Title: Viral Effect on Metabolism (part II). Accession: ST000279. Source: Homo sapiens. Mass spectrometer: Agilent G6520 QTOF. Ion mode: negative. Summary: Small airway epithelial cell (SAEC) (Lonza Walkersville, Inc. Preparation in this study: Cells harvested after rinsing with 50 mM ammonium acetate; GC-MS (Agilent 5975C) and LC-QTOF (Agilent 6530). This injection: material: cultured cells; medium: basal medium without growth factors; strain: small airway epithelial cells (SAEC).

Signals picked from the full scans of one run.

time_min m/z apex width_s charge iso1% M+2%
8.55 262.976 5.2e3 29 - - -
8.57 260.978 7.7e3 30 - - -
8.60 318.937 3.5e3 26 - - -
8.67 320.934 3.5e3 27 - - -
8.67 378.892 3.3e3 20 - - -
8.72 92.928 6.4e3 37 - - -
8.72 263.053 4.5e3 52 1 16 -
8.77 274.051 5.8e3 44 - - -
8.79 249.037 1.4e4 82 - - -
8.79 187.042 8.5e3 36 1 10 -
8.79 248.043 4.5e3 37 - - -
8.82 154.062 9.8e4 59 1 8 1
8.82 212.021 1.1e4 28 - - -
8.82 94.925 4.5e3 36 - - -
8.82 197.807 4.3e3 47 - - -
8.82 152.883 3.5e3 15 - - -
8.84 268.800 4.6e3 17 - - -
8.85 247.040 3.3e4 62 - - -
8.85 214.035 3.8e3 20 - - -
8.89 162.838 3.4e3 58 - - -
8.94 982.992 7.4e4 4 1 22 4
8.94 1033.987 2.2e4 4 1 23 -
8.94 955.971 1.9e4 41 1 20 33
8.94 261.057 1.1e4 59 - - -
8.94 1176.235 8.5e3 14 1 43 -
8.94 939.999 5.1e3 4 1 23 -
8.99 160.841 3.7e3 58 - - -
9.10 472.099 3.5e3 37 - - -
9.14 773.225 3.9e3 27 - - -
9.17 311.024 4.7e3 36 - - -
9.19 392.159 1.7e4 30 1 23 10
9.19 513.144 8.6e3 29 1 25 23
9.20 475.189 1.5e5 26 1 22 12
9.20 674.221 3.6e3 28 - - -
9.22 1017.333 2.7e4 25 1 42 33
9.22 995.350 4.2e3 24 - - -
9.24 237.091 1.9e6 28 1 10 5
9.24 497.171 4.3e5 26 1 20 11
9.24 757.251 6.6e4 26 1 31 20
9.25 1075.291 7.2e3 26 1 45 65
9.25 414.141 6.8e3 34 - - -
9.27 449.161 1.0e4 36 - - -
9.29 815.210 2.6e4 27 1 34 55
9.30 259.073 2.1e4 30 - - -
9.32 818.209 4.4e3 26 - - -
9.32 519.158 3.8e3 26 - - -
9.35 558.129 5.3e3 27 - - -
9.37 299.047 5.4e3 31 - - -
9.37 357.004 5.1e3 33 - - -
9.40 556.131 1.1e4 29 - - -
9.40 131.046 8.0e3 52 - - -
9.40 218.103 6.8e3 21 1 13 -
9.40 933.125 6.6e3 28 1 31 48
9.40 414.960 5.5e3 35 - - -
9.40 320.096 4.5e3 25 - - -
9.42 675.040 5.3e3 32 - - -
9.42 472.919 5.2e3 16 - - -
9.42 401.096 3.5e3 23 - - -
9.44 141.017 2.8e4 49 1 7 -
9.44 557.126 2.2e4 28 - - -
9.44 319.028 4.4e3 32 - - -
9.44 116.972 4.1e3 31 - - -
9.44 649.300 3.9e3 13 - - -
9.44 374.989 3.6e3 34 - - -
9.44 788.961 3.3e3 34 1 25 -
9.45 1133.250 4.2e3 26 1 51 103
9.45 354.010 4.1e3 33 - - -
9.45 991.084 4.1e3 27 1 33 -
9.54 131.081 5.6e3 48 - - -
9.62 955.972 1.0e4 14 1 25 -
9.62 261.060 6.3e3 11 1 17 -
9.64 295.050 2.9e5 15 - - -
9.64 297.047 1.0e5 15 - - -
9.64 615.085 2.3e4 15 1 22 -
9.64 247.040 1.8e4 11 - - -
9.64 410.966 1.6e4 12 1 14 106
9.64 673.043 1.5e4 14 1 24 -
9.64 414.961 6.5e3 13 - - -
9.64 411.201 5.2e3 36 1 23 14
9.65 353.007 3.7e4 14 1 12 -
9.65 671.046 1.3e4 14 - - -
9.65 614.090 6.9e3 14 - - -
9.65 472.919 6.5e3 12 1 13 -
9.65 311.023 4.1e3 15 - - -
9.67 931.128 6.4e3 15 1 30 -
9.67 957.969 3.7e3 15 1 28 -
9.67 989.086 3.6e3 14 1 40 -
9.69 557.127 2.5e4 17 1 20 11
9.69 470.921 1.3e4 12 - - -
9.69 731.002 8.4e3 13 - - -
9.69 299.047 5.8e3 11 - - -
9.69 524.297 3.3e3 13 - - -
9.70 555.129 5.3e4 17 - - -
9.70 613.088 3.0e4 15 - - -
9.70 355.004 2.7e4 14 1 14 23
9.70 173.104 2.1e4 29 1 9 -
9.70 675.041 6.2e3 14 1 19 21
9.70 92.928 5.7e3 13 - - -
9.70 528.880 4.1e3 12 - - -
9.72 729.004 6.4e3 13 1 23 -
